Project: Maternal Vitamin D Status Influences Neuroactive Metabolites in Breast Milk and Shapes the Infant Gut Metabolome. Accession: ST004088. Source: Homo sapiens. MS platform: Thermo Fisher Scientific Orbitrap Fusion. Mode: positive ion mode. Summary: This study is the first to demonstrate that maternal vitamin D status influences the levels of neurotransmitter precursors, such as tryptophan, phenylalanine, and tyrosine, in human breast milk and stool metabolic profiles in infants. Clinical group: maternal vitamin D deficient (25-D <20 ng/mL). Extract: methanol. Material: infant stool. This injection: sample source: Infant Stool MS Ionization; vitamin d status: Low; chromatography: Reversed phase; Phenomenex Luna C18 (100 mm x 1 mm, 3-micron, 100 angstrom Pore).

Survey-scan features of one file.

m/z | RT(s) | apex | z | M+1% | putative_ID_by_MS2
372.310 | 1010 | 1.1e6 | 1 | 24 |
373.273 | 1015 | 7.2e5 | 1 | 26 |
355.263 | 1016 | 3.3e5 | 1 | 27 | C24H35O2+
405.263 | 1019 | 3.5e5 | 1 | 27 |
385.342 | 1023 | 2.1e5 | 1 | 26 | C22H45N2O3+
186.956 | 1024 | 4.6e5 | - | - |
300.290 | 1027 | 4.2e5 | 1 | 19 |
343.295 | 1027 | 2.1e5 | 1 | 22 | C19H39N2O3+
391.284 | 1032 | 1.2e6 | 1 | 26 | C24H39O4+
316.321 | 1032 | 7.9e5 | 1 | 20 |
355.263 | 1032 | 7.7e5 | - | - |
398.326 | 1032 | 6.9e5 | 1 | 25 | CAR 16:1, C23H43NO4 [M+H]+
409.294 | 1033 | 2.6e6 | - | - |
373.273 | 1034 | 4.3e6 | 1 | 24 |
356.267 | 1034 | 1.9e5 | - | - |
410.298 | 1034 | 6.1e5 | - | - |
555.352 | 1035 | 4.4e5 | 1 | 36 |
403.320 | 1038 | 8.0e5 | 1 | 30 |
385.310 | 1038 | 4.3e5 | 1 | 30 | C26H41O2+
421.331 | 1039 | 4.7e5 | 1 | 28 | C26H45O4+
439.341 | 1039 | 2.8e5 | 1 | 29 | C26H47O5+
158.961 | 1047 | 4.3e5 | - | - |
424.342 | 1054 | 1.0e6 | 1 | 29 | C25H46NO4+
373.273 | 1061 | 3.7e7 | 1 | 25 |
355.263 | 1061 | 1.5e7 | 1 | 24 | C24H35O2+
391.283 | 1061 | 6.2e6 | - | - | cholic acid, C24H40O5 [M+H-H2O]+
426.321 | 1061 | 1.4e6 | 1 | 28 | cholic acid, C24H40O5 [M+NH4]+
454.352 | 1061 | 3.6e5 | 1 | 30 |
437.254 | 1061 | 2.4e5 | 2 | 63 |
641.397 | 1061 | 2.1e5 | 2 | 70 |
392.287 | 1062 | 1.4e6 | 1 | 13 |
371.258 | 1062 | 8.5e5 | 1 | 27 |
357.270 | 1062 | 4.3e5 | - | - |
640.396 | 1062 | 2.4e5 | 2 | 64 |
389.268 | 1063 | 4.1e5 | 1 | 28 | C24H37O4+
244.638 | 1065 | 2.6e5 | - | - |
284.331 | 1065 | 6.6e5 | 1 | 21 |
158.154 | 1065 | 3.1e5 | 1 | 11 |
453.357 | 1072 | 2.2e5 | 1 | 30 |
400.341 | 1079 | 3.7e6 | 1 | 21 | CAR 16:0, C23H45NO4 [M+H]+
357.311 | 1079 | 2.0e5 | 1 | 22 |
417.336 | 1082 | 2.9e5 | - | - | C27H45O3+
399.326 | 1083 | 2.2e5 | - | - | C27H43O2+
593.332 | 1091 | 4.1e5 | 1 | 42 | C33H45N4O6+
186.956 | 1091 | 4.6e5 | - | - |
591.317 | 1091 | 4.2e5 | 1 | 40 |
426.357 | 1098 | 1.8e6 | 1 | 26 | CAR 18:1, C25H47NO4 [M+H]+
186.956 | 1102 | 4.4e5 | - | - |
431.315 | 1120 | 3.2e5 | - | - |
387.289 | 1123 | 2.1e5 | 1 | 30 | C25H39O3+
186.956 | 1128 | 4.3e5 | - | - |
190.134 | 1128 | 2.0e5 | 1 | 12 |
497.293 | 1132 | 2.8e5 | 1 | 31 | C27H45O6S+
357.279 | 1137 | 9.7e5 | 1 | 27 |
391.284 | 1137 | 6.9e5 | 1 | 29 |
539.357 | 1138 | 4.4e5 | 1 | 34 |
375.289 | 1138 | 3.7e5 | 1 | 26 |
311.185 | 1138 | 2.6e5 | 1 | 18 |
317.268 | 1144 | 1.2e6 | 1 | 20 | C18H37O4+
299.258 | 1145 | 2.0e6 | 1 | 18 |
281.247 | 1145 | 2.4e5 | 1 | 20 | C18H33O2+
327.008 | 1145 | 8.9e5 | 1 | 10 |
331.002 | 1146 | 2.6e5 | 1 | 12 |
409.342 | 1149 | 5.3e5 | 1 | 28 | C24H45N2O3+
428.373 | 1155 | 8.4e5 | 1 | 28 |
421.317 | 1156 | 9.0e5 | 1 | 26 |
376.259 | 1157 | 1.3e7 | 1 | 21 | C21H34N3O3+
393.285 | 1157 | 3.2e6 | 1 | 21 |
398.241 | 1157 | 7.4e5 | 1 | 24 |
182.009 | 1160 | 7.0e5 | 1 | 9 |
186.956 | 1172 | 4.3e5 | - | - |
158.961 | 1172 | 3.8e5 | - | - |
389.268 | 1184 | 4.2e5 | 1 | 27 | C24H37O4+
385.342 | 1186 | 6.1e5 | 1 | 25 | C22H44N2O3 [M+H]+
198.185 | 1199 | 4.5e5 | - | - |
198.185 | 1202 | 5.3e5 | 1 | 13 |
357.278 | 1207 | 1.1e7 | 1 | 24 |
375.288 | 1207 | 2.9e6 | - | - |
339.268 | 1207 | 1.9e5 | 1 | 25 |
376.292 | 1209 | 6.9e5 | 1 | 13 |
359.285 | 1209 | 3.2e5 | 1 | 8 |
411.358 | 1220 | 7.0e5 | 1 | 28 |
186.956 | 1221 | 3.8e5 | - | - |
158.961 | 1225 | 3.4e5 | - | - |
401.341 | 1234 | 2.8e5 | 1 | 32 | C27H45O2+
383.331 | 1235 | 2.8e5 | 1 | 31 | C27H43O+
373.273 | 1238 | 3.0e5 | - | - |
394.277 | 1258 | 2.4e5 | 1 | 25 |
400.280 | 1279 | 2.3e5 | - | - |
111.020 | 1297 | 2.5e5 | - | - |
413.374 | 1311 | 2.2e5 | 1 | 29 | Lys-C18:0, C24H48N2O3 [M+H]+
454.292 | 1317 | 5.1e5 | 1 | 24 | LPE 16:0, C21H44NO7P [M+H]+
186.956 | 1317 | 2.9e5 | - | - |
279.232 | 1318 | 2.4e5 | - | - | C18H31O2+
496.338 | 1322 | 5.9e6 | 1 | 19 | LPC 16:0, C24H50NO7P [M+H]+
237.221 | 1331 | 2.8e5 | 1 | 18 |
255.232 | 1332 | 1.6e6 | - | - | C16H31O2+
256.235 | 1333 | 2.6e5 | - | - |
533.314 | 1344 | 2.7e5 | - | - |
267.172 | 1344 | 2.6e5 | 1 | 16 |
111.020 | 1347 | 2.6e5 | - | - |
417.296 | 1351 | 6.1e5 | 1 | 24 | C21H41N2O6+
438.297 | 1363 | 5.2e5 | 1 | 25 | LPE O-16:1, C21H44NO6P [M+H]+
235.169 | 1363 | 3.2e5 | - | - |
299.258 | 1395 | 7.3e5 | 1 | 19 | C18H35O3+
281.247 | 1403 | 5.5e6 | 1 | 18 | C18H33O2+
263.237 | 1403 | 2.2e6 | 1 | 18 | C18H31O+
597.508 | 1403 | 7.4e5 | 1 | 43 | C36H69O6+
245.226 | 1403 | 3.6e5 | 1 | 20 |
322.274 | 1406 | 2.0e5 | 1 | 22 | C20H36NO2+
589.301 | 1409 | 2.8e5 | 1 | 40 |
399.250 | 1410 | 4.3e5 | 1 | 21 | C18H40O7P+
591.317 | 1412 | 4.1e5 | 1 | 38 |
269.247 | 1413 | 3.0e5 | 1 | 20 |
431.311 | 1420 | 4.2e5 | 1 | 23 | C22H43N2O6+
330.264 | 1428 | 5.0e5 | 1 | 20 | 3-hydroxyhexadecanoyl glycine, C18H35NO4 [M+H]+
111.020 | 1430 | 2.9e5 | - | - |
139.988 | 1438 | 2.0e5 | - | - |
452.313 | 1442 | 1.9e5 | 1 | 25 |
373.322 | 1446 | 2.4e5 | - | - |
587.285 | 1452 | 6.3e5 | - | - | C33H39N4O6+
149.023 | 1453 | 2.4e5 | 1 | 9 |
279.159 | 1454 | 3.4e5 | 1 | 18 |
393.297 | 1457 | 2.4e5 | 1 | 25 |
589.301 | 1461 | 1.3e6 | 1 | 38 |
588.291 | 1461 | 2.9e5 | - | - |
482.324 | 1474 | 2.2e5 | 1 | 27 |
524.370 | 1478 | 2.4e6 | 1 | 24 | LPC 18:0, C26H54NO7P [M+H]+
357.278 | 1478 | 2.1e6 | 1 | 25 |
473.256 | 1481 | 5.3e5 | 1 | 28 |
375.289 | 1481 | 2.6e5 | 1 | 28 |
283.253 | 1489 | 3.3e5 | - | - |
601.537 | 1490 | 2.7e7 | 1 | 32 |
301.274 | 1490 | 6.3e5 | 1 | 24 | C18H37O3+
213.185 | 1490 | 3.7e5 | 1 | 15 | C13H25O2+
199.169 | 1490 | 3.5e5 | - | - |
344.279 | 1490 | 2.6e5 | 1 | 23 | C19H38NO4+
283.263 | 1491 | 5.7e7 | 1 | 18 | C18H35O2+
265.252 | 1491 | 6.8e6 | 1 | 19 | C18H33O+
247.242 | 1491 | 1.1e6 | 1 | 21 | C18H31+
227.201 | 1491 | 3.2e5 | 1 | 14 | C14H27O2+
185.154 | 1491 | 2.7e5 | 1 | 12 |
209.190 | 1491 | 2.0e5 | 1 | 18 |
171.138 | 1491 | 1.9e5 | 1 | 15 | C10H19O2+
181.159 | 1491 | 1.9e5 | 1 | 16 |
195.174 | 1493 | 1.9e5 | 1 | 20 |
324.289 | 1501 | 4.5e6 | 1 | 19 | NAE 18:2, C20H37NO2 [M+H]+
111.020 | 1506 | 2.2e5 | - | - |
357.278 | 1507 | 1.7e6 | - | - |
473.256 | 1514 | 5.2e5 | 1 | 30 |
358.282 | 1514 | 4.1e5 | - | - |
375.289 | 1514 | 2.5e5 | - | - |
111.020 | 1517 | 2.4e5 | - | - |
466.329 | 1523 | 4.4e5 | - | - | C23H48NO6P [M+H]+
299.258 | 1531 | 1.9e5 | 1 | 21 | C18H35O3+
111.020 | 1542 | 2.8e5 | - | - |
431.352 | 1547 | 4.1e5 | 1 | 32 | C28H47O3+
111.020 | 1551 | 2.8e5 | - | - |
139.988 | 1562 | 2.0e5 | - | - |
300.289 | 1570 | 5.1e6 | 1 | 17 |
111.020 | 1578 | 2.8e5 | - | - |
111.020 | 1582 | 3.0e5 | - | - |
139.988 | 1588 | 2.0e5 | - | - |
111.020 | 1588 | 2.9e5 | - | - |
111.020 | 1597 | 3.0e5 | - | - |
111.020 | 1608 | 2.8e5 | - | - |
326.305 | 1610 | 2.2e6 | 1 | 20 |
111.020 | 1613 | 2.7e5 | - | - |
295.263 | 1618 | 6.6e5 | 1 | 20 |
311.294 | 1619 | 2.8e5 | 1 | 25 |
393.297 | 1620 | 2.7e5 | 1 | 26 |
111.020 | 1622 | 2.7e5 | - | - |
111.020 | 1632 | 2.7e5 | - | - |
124.087 | 1640 | 2.0e5 | - | - | C6H10N3+
124.087 | 1643 | 2.0e5 | - | - |
144.982 | 1647 | 2.0e5 | - | - |
111.020 | 1652 | 2.2e5 | - | - |
124.087 | 1658 | 2.3e5 | - | - | C6H10N3+
124.087 | 1660 | 2.0e5 | - | - | C6H10N3+
124.087 | 1666 | 2.1e5 | - | - |
282.279 | 1666 | 2.4e5 | - | - |
111.020 | 1669 | 2.1e5 | - | - |
124.087 | 1670 | 2.0e5 | - | - |
111.020 | 1672 | 2.1e5 | - | - |
124.087 | 1673 | 2.1e5 | - | - |
601.485 | 1680 | 1.6e6 | 1 | 41 |
511.472 | 1681 | 3.6e5 | 1 | 34 | C32H63O4+
428.316 | 1681 | 2.1e5 | 1 | 26 | FA 18:2 amide of phenylalanine, C27H41NO3 [M+H]+
124.087 | 1686 | 2.2e5 | - | - | C6H10N3+
265.253 | 1695 | 1.9e5 | 1 | 21 |
297.278 | 1697 | 5.1e6 | 1 | 18 | C19H37O2+
629.570 | 1697 | 3.6e5 | 1 | 46 | C38H77O6+
124.087 | 1704 | 2.2e5 | 1 | 8 | C6H10N3+
136.022 | 1704 | 2.2e5 | - | - |
144.982 | 1704 | 2.1e5 | - | - |
124.087 | 1706 | 2.1e5 | - | - | C6H10N3+
136.022 | 1711 | 2.4e5 | - | - | C7H6NS+
601.485 | 1720 | 1.2e6 | 1 | 44 |
136.022 | 1720 | 2.8e5 | - | - | C7H6NS+
124.087 | 1720 | 2.6e5 | - | - |
511.472 | 1720 | 1.9e5 | 1 | 35 | C32H63O4+
328.321 | 1725 | 1.2e6 | 1 | 22 |
124.087 | 1726 | 2.6e5 | - | - |
144.982 | 1726 | 2.3e5 | - | - |
136.022 | 1731 | 3.1e5 | - | - | C7H6NS+
124.087 | 1731 | 2.4e5 | - | - |
136.022 | 1735 | 2.5e5 | - | - |
124.087 | 1738 | 2.2e5 | 1 | 8 |
136.022 | 1741 | 3.3e5 | - | - |
124.087 | 1749 | 2.3e5 | - | - |
136.022 | 1751 | 3.5e5 | - | - |
136.022 | 1760 | 4.1e5 | - | - |
601.485 | 1761 | 1.0e6 | 1 | 45 |
393.297 | 1761 | 4.3e5 | 1 | 27 |
533.454 | 1761 | 4.2e5 | 1 | 36 |
538.519 | 1761 | 2.9e5 | 1 | 40 | Cer 34:1;O2, C34H67NO3 [M+H]+
511.472 | 1761 | 2.0e5 | 1 | 34 | C32H63O4+
405.297 | 1761 | 2.0e5 | 1 | 24 |
136.022 | 1768 | 3.8e5 | - | - |
144.982 | 1768 | 2.1e5 | - | - |
124.087 | 1775 | 2.5e5 | - | - |
601.486 | 1780 | 9.4e5 | 1 | 46 |
533.454 | 1780 | 4.5e5 | 1 | 38 |
538.519 | 1780 | 3.9e5 | 1 | 40 | Cer 34:1;O2, C34H67NO3 [M+H]+
568.566 | 1780 | 3.7e5 | 1 | 36 | C36H74NO3+
136.022 | 1780 | 3.1e5 | - | - |
511.472 | 1780 | 2.2e5 | 1 | 39 | C32H63O4+
124.087 | 1782 | 2.5e5 | - | - |
111.020 | 1782 | 2.3e5 | - | - |
144.982 | 1786 | 1.9e5 | - | - |
393.298 | 1789 | 4.0e5 | 1 | 24 |
124.087 | 1792 | 2.0e5 | - | - |
136.022 | 1795 | 3.5e5 | - | - |
124.087 | 1795 | 2.2e5 | - | - |
136.022 | 1798 | 3.0e5 | - | - |
124.087 | 1798 | 2.1e5 | - | - |
383.331 | 1799 | 4.4e5 | 1 | 31 | C27H43O+
136.022 | 1804 | 3.5e5 | - | - |
124.087 | 1804 | 2.2e5 | - | - |
111.020 | 1804 | 2.2e5 | - | - |
124.087 | 1807 | 2.1e5 | - | - |
111.020 | 1812 | 2.0e5 | - | - |
136.022 | 1815 | 3.2e5 | - | - |
111.020 | 1815 | 2.9e5 | - | - |
124.087 | 1815 | 1.9e5 | - | - |
111.020 | 1817 | 2.4e5 | - | - |
136.022 | 1819 | 2.7e5 | - | - |
111.020 | 1825 | 2.4e5 | - | - |
111.020 | 1826 | 1.9e5 | - | - |
111.020 | 1835 | 2.7e5 | - | - |
601.486 | 1837 | 1.2e6 | 1 | 43 |
511.472 | 1837 | 2.4e5 | - | - | C32H63O4+
111.020 | 1840 | 2.0e5 | - | - |
369.352 | 1851 | 4.4e5 | 1 | 32 | C27H45+
369.352 | 1859 | 2.9e5 | 1 | 29 |
111.020 | 1869 | 2.5e5 | - | - |
136.022 | 1871 | 2.6e5 | - | - |
585.270 | 1873 | 3.4e5 | 1 | 39 |
136.022 | 1877 | 2.8e5 | - | - | C7H6NS+
111.020 | 1877 | 2.3e5 | - | - |
136.022 | 1880 | 3.0e5 | - | - | C7H6NS+
111.020 | 1885 | 2.1e5 | - | - |
601.486 | 1889 | 8.7e5 | 1 | 47 |
139.988 | 1889 | 2.2e5 | - | - |
533.454 | 1889 | 2.0e5 | 1 | 39 |
136.022 | 1890 | 4.4e5 | - | - | C7H6NS+
124.087 | 1890 | 2.2e5 | - | - |
139.988 | 1894 | 1.9e5 | - | - |
136.022 | 1897 | 3.3e5 | 1 | 9 | C7H6NS+
124.087 | 1899 | 1.9e5 | - | - |
136.022 | 1901 | 2.7e5 | - | - |
111.020 | 1903 | 2.4e5 | - | - |
136.022 | 1905 | 3.4e5 | - | - |
136.022 | 1909 | 2.9e5 | - | - |
111.020 | 1921 | 2.4e5 | - | - |
136.022 | 1922 | 2.8e5 | - | - |
136.022 | 1924 | 2.9e5 | 1 | 9 |
601.486 | 1924 | 7.9e5 | 1 | 47 |
393.298 | 1924 | 3.9e5 | 1 | 26 |
533.454 | 1924 | 2.8e5 | 1 | 38 |
587.286 | 1924 | 2.1e5 | 1 | 42 |
586.278 | 1924 | 1.9e5 | - | - |
124.087 | 1925 | 2.4e5 | - | - |
111.020 | 1928 | 2.7e5 | - | - |
111.020 | 1930 | 2.0e5 | - | - |
136.022 | 1938 | 3.1e5 | - | - |
111.020 | 1938 | 2.9e5 | - | - |
124.087 | 1938 | 1.9e5 | - | - |
111.020 | 1941 | 2.2e5 | - | - |
124.087 | 1942 | 1.9e5 | - | - |
111.020 | 1948 | 2.1e5 | - | - |
124.087 | 1948 | 2.0e5 | - | - |
111.020 | 1951 | 2.1e5 | - | - |
136.022 | 1953 | 2.7e5 | - | - |
124.087 | 1953 | 1.9e5 | - | - |
111.020 | 1954 | 2.5e5 | - | - |
136.022 | 1955 | 3.2e5 | - | - |
111.020 | 1957 | 2.5e5 | - | - |
111.020 | 1959 | 2.9e5 | - | - |
136.022 | 1963 | 2.5e5 | - | - |
124.087 | 1967 | 1.9e5 | - | - |
111.020 | 1967 | 3.0e5 | - | - |
393.298 | 1967 | 3.7e5 | - | - |
136.022 | 1968 | 3.2e5 | - | - | C7H6NS+
124.087 | 1968 | 2.4e5 | 1 | 6 |
144.982 | 1968 | 1.9e5 | 1 | 5 |
601.486 | 1971 | 7.5e5 | 1 | 46 |
136.022 | 1971 | 2.9e5 | - | - | C7H6NS+
111.020 | 1975 | 2.4e5 | - | - |
136.022 | 1978 | 2.3e5 | 1 | 6 |
111.020 | 1978 | 2.0e5 | - | - |
136.022 | 1982 | 2.3e5 | 1 | 8 |
338.341 | 1986 | 1.7e6 | 1 | 22 | C22H43NO [M+H]+
136.022 | 1990 | 2.6e5 | 1 | 8 |
111.020 | 1991 | 2.3e5 | - | - |
136.022 | 1996 | 1.9e5 | - | - |
111.020 | 2010 | 2.0e5 | - | - |
371.316 | 2021 | 6.7e5 | 1 | 27 |
601.486 | 2021 | 6.0e5 | 1 | 44 |
393.298 | 2021 | 2.0e5 | 1 | 24 |
601.486 | 2033 | 5.5e5 | 1 | 45 |
338.342 | 2033 | 2.2e5 | 1 | 25 |
371.316 | 2044 | 6.8e5 | 1 | 26 | C22H43O4+
393.298 | 2044 | 2.1e5 | 1 | 28 |
371.316 | 2046 | 6.2e5 | - | - | C22H43O4+
601.486 | 2046 | 5.3e5 | 1 | 47 |
393.298 | 2046 | 2.3e5 | - | - |
111.020 | 2058 | 2.4e5 | - | - |
601.486 | 2066 | 4.5e5 | 1 | 47 |
393.298 | 2066 | 2.2e5 | 1 | 26 |
111.020 | 2071 | 2.0e5 | - | - |
601.486 | 2076 | 5.1e5 | 1 | 43 |
111.020 | 2078 | 2.0e5 | - | - |
111.020 | 2081 | 3.2e5 | - | - |
111.020 | 2084 | 2.0e5 | - | - |
601.486 | 2084 | 4.9e5 | 1 | 44 |
393.298 | 2084 | 2.3e5 | 1 | 25 |
139.988 | 2087 | 2.3e5 | - | - |
111.020 | 2088 | 3.1e5 | - | - |
112.018 | 2091 | 2.0e5 | - | - |
601.485 | 2092 | 5.7e5 | 1 | 42 |
141.983 | 2095 | 2.5e5 | - | - |
100.510 | 2096 | 2.0e5 | - | - |
111.020 | 2096 | 1.2e6 | - | - |
141.983 | 2098 | 5.7e5 | - | - |
102.034 | 2099 | 4.4e5 | - | - |
139.018 | 2100 | 2.4e5 | 1 | 5 |
184.985 | 2101 | 5.1e5 | 1 | 6 |
100.510 | 2101 | 3.3e5 | - | - |
125.986 | 2101 | 3.0e5 | 1 | 3 |
167.013 | 2101 | 2.7e5 | 1 | 6 |
111.020 | 2102 | 2.2e6 | - | - |
139.988 | 2102 | 1.8e6 | - | - |
112.018 | 2102 | 8.2e5 | - | - |
207.017 | 2102 | 4.0e5 | - | - |
165.991 | 2102 | 3.9e5 | 1 | 6 |
112.967 | 2102 | 3.7e5 | 1 | 2 |
153.993 | 2102 | 2.5e5 | 1 | 5 |
141.983 | 2102 | 6.4e5 | 1 | 4 |
102.034 | 2102 | 4.2e5 | - | - |
156.991 | 2102 | 4.2e5 | 1 | 5 |
115.964 | 2102 | 3.5e5 | - | - |
111.020 | 2103 | 2.1e6 | 1 | 0 |
223.988 | 2107 | 1.9e5 | - | - |
139.988 | 2107 | 1.2e6 | - | - |
115.964 | 2107 | 3.1e5 | - | - |
144.982 | 2111 | 3.1e5 | 1 | 5 |
186.956 | 2111 | 3.3e5 | - | - |
526.313 | 2114 | 4.4e5 | 1 | 29 |
112.018 | 2114 | 3.4e5 | - | - |
111.020 | 2114 | 9.5e5 | - | - |
113.964 | 2119 | 5.8e5 | - | - |
113.964 | 2121 | 7.1e5 | - | - |
113.964 | 2123 | 9.3e5 | - | - |
156.991 | 2125 | 2.1e5 | - | - |
113.964 | 2131 | 1.1e6 | - | - |
111.020 | 2134 | 4.4e5 | - | - |
110.020 | 2135 | 2.8e5 | - | - |
128.951 | 2138 | 5.8e5 | - | - |
111.020 | 2139 | 3.8e5 | - | - |
128.951 | 2141 | 6.7e5 | - | - |
182.985 | 2143 | 3.8e5 | - | - |
154.990 | 2144 | 1.2e6 | - | - |
113.964 | 2146 | 1.5e6 | - | - |
128.951 | 2146 | 7.0e5 | - | - |
182.985 | 2149 | 3.8e5 | - | - |
113.964 | 2150 | 1.5e6 | - | - |
128.951 | 2150 | 7.2e5 | - | - |
141.959 | 2150 | 2.7e5 | - | - |
113.964 | 2154 | 1.5e6 | - | - |
113.964 | 2156 | 1.5e6 | - | - |
128.951 | 2156 | 7.6e5 | - | - |
154.990 | 2157 | 1.2e6 | - | - |
137.987 | 2158 | 3.7e5 | - | - |
113.964 | 2158 | 1.5e6 | - | - |
141.959 | 2160 | 2.7e5 | - | - |
169.977 | 2160 | 8.7e5 | - | - |
128.951 | 2160 | 7.6e5 | - | - |
176.972 | 2161 | 2.9e5 | - | - |
199.988 | 2161 | 2.2e5 | - | - |
